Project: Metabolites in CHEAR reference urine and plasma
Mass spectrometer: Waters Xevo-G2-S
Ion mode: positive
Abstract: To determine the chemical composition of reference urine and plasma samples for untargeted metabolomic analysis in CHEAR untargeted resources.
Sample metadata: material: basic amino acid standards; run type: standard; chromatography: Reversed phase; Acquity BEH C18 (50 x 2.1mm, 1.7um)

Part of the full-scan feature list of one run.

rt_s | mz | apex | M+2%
7 | 158.002 | 4.2e2 | -
7 | 156.074 | 2.6e2 | -
7 | 225.908 | 2.3e2 | -
7 | 158.098 | 2.3e2 | -
8 | 1111.474 | 1.0e3 | -
8 | 274.023 | 8.1e2 | -
9 | 579.221 | 5.3e2 | -
9 | 273.017 | 4.6e2 | -
9 | 557.191 | 4.3e2 | -
9 | 327.979 | 3.6e2 | -
9 | 141.983 | 3.3e2 | -
9 | 221.019 | 2.5e2 | -
9 | 276.040 | 2.0e2 | -
11 | 257.010 | 8.0e2 | -
11 | 236.940 | 8.0e2 | -
11 | 178.128 | 7.3e2 | -
11 | 159.967 | 7.1e2 | -
11 | 291.023 | 4.5e2 | -
11 | 1134.590 | 3.5e2 | -
11 | 303.900 | 2.0e2 | -
12 | 312.009 | 9.5e2 | -
12 | 237.048 | 7.3e2 | -
12 | 146.059 | 6.2e2 | -
12 | 275.051 | 4.4e2 | -
12 | 1111.430 | 4.3e2 | -
12 | 139.979 | 3.8e2 | -
12 | 171.151 | 2.1e2 | -
12 | 113.962 | 1.2e2 | -
13 | 558.300 | 1.4e3 | -
13 | 559.282 | 6.7e2 | -
14 | 274.029 | 9.2e2 | -
16 | 1156.504 | 3.8e2 | -
20 | 182.160 | 1.1e3 | -
20 | 156.100 | 1.0e3 | -
20 | 782.433 | 7.5e2 | -
20 | 606.584 | 6.7e2 | -
20 | 316.783 | 6.6e2 | -
20 | 548.603 | 5.8e2 | -
20 | 372.722 | 4.7e2 | -
20 | 80.946 | 4.4e2 | -
20 | 600.255 | 2.5e2 | -
20 | 370.731 | 2.5e2 | -
21 | 314.779 | 8.7e2 | -
21 | 606.557 | 6.2e2 | -
21 | 59.049 | 6.0e2 | -
21 | 274.022 | 5.7e2 | -
21 | 1113.599 | 5.5e2 | -
21 | 434.693 | 5.3e2 | -
21 | 314.793 | 3.8e2 | -
21 | 772.529 | 3.5e2 | -
21 | 547.094 | 1.9e2 | -
22 | 372.737 | 7.0e2 | -
22 | 557.214 | 6.3e2 | -
22 | 111.091 | 6.3e2 | -
22 | 136.077 | 5.9e2 | -
22 | 111.045 | 4.4e2 | -
22 | 556.133 | 4.3e2 | -
22 | 104.109 | 3.8e2 | -
22 | 174.104 | 3.8e2 | -
22 | 130.064 | 2.6e2 | -
22 | 900.373 | 1.9e2 | -
23 | 254.824 | 8.6e2 | -
23 | 174.116 | 8.2e2 | -
23 | 558.307 | 7.0e2 | -
23 | 80.949 | 6.3e2 | -
23 | 594.239 | 3.3e2 | -
23 | 251.983 | 2.7e2 | -
24 | 193.940 | 7.9e2 | -
24 | 1112.482 | 7.1e2 | -
24 | 257.017 | 4.0e2 | -
24 | 1114.541 | 3.6e2 | -
24 | 195.035 | 3.4e2 | -
24 | 199.180 | 2.9e2 | -
24 | 397.197 | 2.7e2 | -
24 | 191.057 | 2.6e2 | -
24 | 601.014 | 2.3e2 | -
24 | 1135.564 | 2.3e2 | -
25 | 157.084 | 1.7e3 | -
25 | 556.201 | 1.6e3 | -
25 | 556.175 | 1.0e3 | -
25 | 559.276 | 7.3e2 | -
25 | 171.149 | 6.2e2 | -
25 | 312.000 | 4.9e2 | -
25 | 154.072 | 4.4e2 | -
25 | 280.106 | 4.2e2 | -
25 | 1135.521 | 3.9e2 | -
25 | 579.217 | 3.8e2 | -
25 | 1133.482 | 3.6e2 | -
25 | 327.988 | 3.2e2 | -
25 | 112.079 | 2.6e2 | -
25 | 188.110 | 2.1e2 | -
25 | 206.990 | 1.9e2 | -
26 | 1133.529 | 1.0e3 | -
26 | 189.974 | 5.6e2 | -
26 | 273.023 | 5.4e2 | -
26 | 255.025 | 5.3e2 | -
26 | 269.981 | 4.7e2 | -
26 | 114.070 | 3.5e2 | -
26 | 292.022 | 2.5e2 | -
26 | 97.065 | 2.4e2 | -
26 | 569.087 | 2.0e2 | -
26 | 156.040 | 1.8e2 | -
28 | 118.086 | 1.5e3 | -
28 | 253.072 | 1.0e3 | -
28 | 191.053 | 4.1e2 | -
28 | 136.064 | 2.7e2 | -
28 | 155.004 | 2.4e2 | -
28 | 430.695 | 2.4e2 | -
28 | 292.031 | 2.1e2 | -
29 | 269.028 | 1.5e3 | -
29 | 557.180 | 4.1e2 | -
29 | 259.028 | 3.7e2 | -
29 | 594.219 | 2.7e2 | -
29 | 1112.446 | 2.7e2 | -
29 | 251.996 | 2.5e2 | -
30 | 274.033 | 9.4e2 | -
30 | 191.965 | 3.5e2 | -
30 | 203.031 | 3.4e2 | -
30 | 205.976 | 2.6e2 | -
30 | 275.001 | 2.5e2 | -
30 | 327.972 | 2.4e2 | -
30 | 256.020 | 2.2e2 | -
30 | 276.044 | 1.8e2 | -
30 | 425.178 | 1.7e2 | -
31 | 193.945 | 1.2e3 | -
31 | 275.047 | 6.6e2 | -
31 | 301.080 | 5.3e2 | -
31 | 189.968 | 3.8e2 | -
31 | 337.097 | 2.3e2 | -
31 | 142.127 | 1.5e2 | -
32 | 579.241 | 7.8e2 | -
32 | 223.985 | 3.5e2 | -
32 | 269.975 | 3.4e2 | -
32 | 270.071 | 1.8e2 | -
33 | 199.995 | 4.4e2 | -
33 | 107.046 | 2.7e2 | -
33 | 585.034 | 2.2e2 | -
33 | 176.976 | 2.1e2 | -
33 | 270.994 | 2.0e2 | -
33 | 96.961 | 1.9e2 | -
34 | 1113.493 | 5.7e2 | -
34 | 254.059 | 3.8e2 | -
34 | 176.958 | 3.0e2 | -
34 | 127.557 | 2.5e2 | -
34 | 1112.423 | 2.2e2 | -
34 | 1113.469 | 1.2e2 | -
35 | 195.939 | 5.2e2 | -
35 | 157.081 | 5.0e2 | -
35 | 296.042 | 4.6e2 | -
35 | 202.045 | 4.2e2 | -
35 | 137.969 | 2.1e2 | -
35 | 219.058 | 1.9e2 | -
36 | 312.005 | 9.2e2 | -
36 | 116.050 | 6.1e2 | -
36 | 136.076 | 3.1e2 | -
36 | 320.897 | 3.0e2 | -
36 | 271.001 | 2.6e2 | -
36 | 578.192 | 2.3e2 | -
36 | 155.073 | 2.2e2 | -
36 | 288.921 | 1.8e2 | -
37 | 578.281 | 1.4e3 | -
37 | 237.052 | 1.0e3 | -
37 | 161.012 | 7.5e2 | -
37 | 172.111 | 6.9e2 | -
37 | 254.995 | 5.1e2 | -
37 | 556.153 | 4.9e2 | -
37 | 557.207 | 4.8e2 | -
37 | 253.055 | 4.0e2 | -
37 | 200.006 | 3.4e2 | -
37 | 585.054 | 3.4e2 | -
37 | 253.910 | 3.2e2 | -
37 | 179.061 | 2.2e2 | -
37 | 191.975 | 1.7e2 | -
38 | 292.017 | 5.1e2 | -
38 | 280.093 | 4.7e2 | -
38 | 141.962 | 3.6e2 | -
38 | 193.955 | 3.3e2 | -
38 | 221.023 | 2.8e2 | -
38 | 211.951 | 2.2e2 | -
38 | 600.230 | 2.2e2 | -
38 | 297.037 | 1.5e2 | -
39 | 184.025 | 6.2e2 | -
39 | 274.019 | 4.6e2 | -
39 | 203.957 | 4.6e2 | -
39 | 184.993 | 3.2e2 | -
40 | 556.185 | 1.0e3 | -
40 | 257.010 | 7.7e2 | -
40 | 182.993 | 5.5e2 | -
40 | 172.952 | 4.8e2 | -
40 | 254.071 | 4.3e2 | -
40 | 175.955 | 3.2e2 | -
40 | 193.932 | 2.3e2 | -
40 | 195.038 | 2.1e2 | -
41 | 1113.590 | 8.2e2 | -
41 | 301.065 | 2.6e2 | -
41 | 556.087 | 2.3e2 | -
41 | 217.107 | 2.2e2 | -
41 | 557.130 | 1.9e2 | -
41 | 1150.485 | 1.7e2 | -
42 | 579.276 | 1.2e3 | -
42 | 253.954 | 5.0e2 | -
42 | 269.023 | 4.5e2 | -
42 | 1112.625 | 3.9e2 | -
42 | 146.055 | 3.8e2 | -
42 | 140.067 | 3.8e2 | -
42 | 337.098 | 2.5e2 | -
42 | 559.304 | 2.4e2 | -
42 | 119.051 | 2.4e2 | -
42 | 1134.474 | 2.2e2 | -
42 | 146.066 | 2.2e2 | -
42 | 107.544 | 1.9e2 | -
43 | 289.997 | 3.4e2 | -
43 | 256.994 | 3.0e2 | -
43 | 204.981 | 2.8e2 | -
43 | 425.184 | 2.4e2 | -
43 | 173.983 | 2.0e2 | -
43 | 601.029 | 1.7e2 | -
44 | 203.980 | 9.7e2 | -
44 | 193.989 | 5.1e2 | -
44 | 182.978 | 4.7e2 | -
44 | 203.036 | 3.8e2 | -
44 | 594.236 | 3.3e2 | -
44 | 579.210 | 2.7e2 | -
44 | 269.948 | 2.4e2 | -
45 | 143.001 | 1.6e3 | -
45 | 253.080 | 8.9e2 | -
45 | 556.367 | 1.9e2 | -
45 | 201.979 | 1.8e2 | -
46 | 1134.516 | 9.2e2 | -
46 | 556.164 | 8.9e2 | -
46 | 161.017 | 7.8e2 | -
46 | 557.197 | 7.6e2 | -
46 | 269.981 | 7.2e2 | -
46 | 275.053 | 6.6e2 | -
46 | 1113.611 | 5.5e2 | -
46 | 191.050 | 4.1e2 | -
46 | 194.117 | 4.0e2 | -
46 | 297.622 | 3.4e2 | -
46 | 578.181 | 3.2e2 | -
46 | 1134.582 | 3.1e2 | -
46 | 569.078 | 3.0e2 | -
46 | 202.049 | 2.9e2 | -
46 | 171.154 | 2.9e2 | -
46 | 1133.448 | 2.7e2 | -
46 | 99.035 | 2.5e2 | -
46 | 556.076 | 2.3e2 | -
46 | 1114.505 | 2.1e2 | -
46 | 269.039 | 1.9e2 | -
46 | 157.966 | 1.5e2 | -
47 | 184.030 | 1.2e3 | -
47 | 1111.478 | 1.2e3 | -
47 | 1113.569 | 1.1e3 | -
47 | 253.074 | 9.6e2 | -
47 | 559.282 | 6.1e2 | -
47 | 141.966 | 4.9e2 | -
47 | 1134.568 | 4.5e2 | -
47 | 556.131 | 4.0e2 | -
47 | 284.902 | 1.8e2 | -
48 | 139.986 | 7.3e2 | -
48 | 312.014 | 6.5e2 | -
48 | 186.953 | 6.2e2 | -
48 | 174.956 | 6.0e2 | -
48 | 397.186 | 3.0e2 | -
49 | 175.979 | 1.7e3 | -
49 | 558.306 | 1.3e3 | -
49 | 182.989 | 1.1e3 | -
49 | 161.012 | 6.3e2 | -
49 | 172.960 | 4.9e2 | -
49 | 184.985 | 4.6e2 | -
49 | 137.968 | 3.9e2 | -
49 | 578.165 | 2.4e2 | -
49 | 271.974 | 2.3e2 | -
49 | 1155.544 | 2.2e2 | -
49 | 156.078 | 2.1e2 | -
49 | 195.036 | 1.9e2 | -
49 | 175.019 | 1.8e2 | -
50 | 182.986 | 1.2e3 | -
50 | 146.059 | 4.7e2 | -
50 | 1155.497 | 3.4e2 | -
50 | 594.216 | 3.3e2 | -
50 | 191.054 | 3.1e2 | -
50 | 130.968 | 3.1e2 | -
50 | 155.070 | 2.1e2 | -
51 | 118.089 | 8.9e2 | -
51 | 125.982 | 6.6e2 | -
51 | 167.016 | 5.8e2 | -
51 | 288.920 | 3.4e2 | -
51 | 144.992 | 3.1e2 | -
51 | 291.036 | 2.8e2 | -
51 | 259.014 | 2.0e2 | -
51 | 201.989 | 1.5e2 | -
53 | 118.079 | 5.0e2 | -
53 | 159.973 | 4.2e2 | -
53 | 104.104 | 3.2e2 | -
53 | 174.959 | 2.9e2 | -
53 | 221.021 | 2.7e2 | -
53 | 194.105 | 2.2e2 | -
53 | 176.963 | 2.0e2 | -
54 | 279.107 | 1.0e3 | -
54 | 157.091 | 6.3e2 | -
54 | 154.066 | 6.1e2 | -
54 | 186.979 | 2.7e2 | -
54 | 128.061 | 2.7e2 | -
54 | 304.891 | 2.5e2 | -
54 | 275.033 | 1.6e2 | -
54 | 600.217 | 1.5e2 | -
54 | 174.114 | 1.5e2 | -
55 | 274.062 | 1.5e3 | -
55 | 1133.518 | 1.4e3 | -
55 | 1113.547 | 1.2e3 | -
55 | 1112.479 | 9.3e2 | -
55 | 1133.569 | 9.0e2 | -
55 | 1134.536 | 8.7e2 | -
55 | 280.103 | 4.8e2 | -
55 | 184.982 | 4.8e2 | -
55 | 559.281 | 4.7e2 | -
55 | 1112.461 | 4.6e2 | -
55 | 594.227 | 4.1e2 | -
55 | 1114.566 | 4.1e2 | -
55 | 594.246 | 3.6e2 | -
55 | 397.202 | 3.4e2 | -
55 | 1135.519 | 3.3e2 | -
55 | 236.936 | 3.0e2 | -
55 | 1135.566 | 2.5e2 | -
55 | 141.984 | 2.2e2 | -
55 | 278.888 | 2.1e2 | -
56 | 290.035 | 1.5e3 | -
56 | 237.047 | 8.8e2 | -
56 | 139.991 | 6.4e2 | -
56 | 194.122 | 6.3e2 | -
56 | 271.997 | 5.3e2 | -
56 | 1113.515 | 5.3e2 | -
56 | 293.861 | 3.3e2 | -
56 | 96.960 | 3.1e2 | -
56 | 575.253 | 2.6e2 | -
56 | 601.019 | 2.4e2 | -
56 | 337.111 | 1.7e2 | -
56 | 90.530 | 1.6e2 | -
56 | 124.041 | 1.5e2 | -
57 | 579.248 | 1.6e3 | -
57 | 118.087 | 1.3e3 | -
57 | 253.067 | 1.0e3 | -
57 | 255.024 | 7.3e2 | -
57 | 171.150 | 4.0e2 | -
57 | 144.990 | 3.7e2 | -
57 | 176.970 | 2.3e2 | -
57 | 255.950 | 2.3e2 | -
57 | 115.057 | 1.7e2 | -
58 | 141.959 | 9.0e2 | -
58 | 176.975 | 5.7e2 | -
58 | 556.145 | 5.2e2 | -
58 | 1111.623 | 5.1e2 | -
58 | 259.028 | 5.0e2 | -
58 | 1134.549 | 4.7e2 | -
58 | 303.893 | 4.4e2 | -
58 | 143.005 | 3.7e2 | -
58 | 199.182 | 3.6e2 | -
58 | 148.975 | 2.7e2 | -
58 | 312.023 | 2.5e2 | -
58 | 569.069 | 2.3e2 | -
58 | 269.924 | 1.2e2 | -
59 | 237.054 | 4.0e2 | -
59 | 114.972 | 3.1e2 | -
59 | 286.882 | 2.5e2 | -
59 | 188.108 | 1.8e2 | -
60 | 186.954 | 1.3e3 | -
60 | 556.334 | 8.8e2 | -
60 | 556.140 | 7.2e2 | -
60 | 1134.515 | 4.5e2 | -
60 | 273.016 | 4.2e2 | -
60 | 140.068 | 2.6e2 | -
60 | 156.081 | 2.5e2 | -
60 | 287.886 | 1.6e2 | -
61 | 501.133 | 9.5e2 | -
61 | 194.120 | 6.6e2 | -
62 | 501.108 | 1.5e3 | -
62 | 191.051 | 5.0e2 | -
62 | 312.018 | 4.3e2 | -
62 | 159.956 | 1.7e2 | -
63 | 178.123 | 5.9e2 | -
63 | 184.986 | 4.5e2 | -
63 | 303.880 | 4.1e2 | -
63 | 278.897 | 2.7e2 | -
63 | 186.020 | 2.4e2 | -
64 | 182.976 | 5.3e2 | -
64 | 1113.583 | 4.8e2 | -
64 | 275.048 | 4.7e2 | -
64 | 114.976 | 3.2e2 | -
64 | 279.061 | 2.8e2 | -
64 | 301.067 | 1.8e2 | -
64 | 158.932 | 1.8e2 | -
64 | 575.242 | 1.7e2 | -
65 | 141.963 | 6.3e2 | -
65 | 157.088 | 5.8e2 | -
65 | 557.208 | 4.7e2 | -
65 | 172.958 | 4.2e2 | -
65 | 177.967 | 3.2e2 | -
65 | 501.063 | 2.3e2 | -
66 | 176.928 | 2.2e2 | -
67 | 312.001 | 6.0e2 | -
